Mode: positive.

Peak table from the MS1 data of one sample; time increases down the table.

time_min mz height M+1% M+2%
10.35 191.179 2.2e1 - -
10.35 705.278 2.2e1 - -
10.35 515.295 1.9e1 - -
10.35 732.243 1.6e1 - -
10.37 695.349 4.9e1 - -
10.38 341.256 2.1e1 - -
10.38 243.204 1.9e1 - -
10.38 141.962 4.1e1 - -
10.38 139.990 2.7e1 - -
10.38 1034.450 2.0e1 - -
10.39 660.309 3.1e1 - -
10.40 477.250 3.4e1 - -
10.40 425.263 2.2e1 - -
10.40 571.202 1.8e1 - -
10.41 158.961 7.4e1 - -
10.42 141.958 2.8e1 - -
10.42 115.969 2.3e1 - -
10.43 391.301 2.3e1 - -
10.44 151.101 1.6e1 - -
10.47 130.970 3.8e1 - -
10.47 1033.448 2.1e1 - -
10.48 100.513 2.8e1 - -
10.48 130.012 1.5e1 - -
10.50 128.953 3.3e1 - -
10.50 184.982 1.8e1 - -
10.51 1048.428 1.9e1 - -
10.52 492.247 2.8e1 - -
10.53 130.967 2.5e1 - -
10.55 732.229 5.5e1 - -
10.55 366.126 3.8e1 - -
10.55 660.323 3.3e1 - -
10.56 1376.584 4.5e1 - -
10.56 715.280 3.5e1 - -
10.56 1370.661 2.9e1 - -
10.56 729.240 1.6e1 - -
10.56 453.221 1.5e1 - -
10.57 702.289 5.9e1 - -
10.57 704.774 5.9e1 - -
10.57 673.254 4.7e1 - -
10.57 593.205 3.3e1 - -
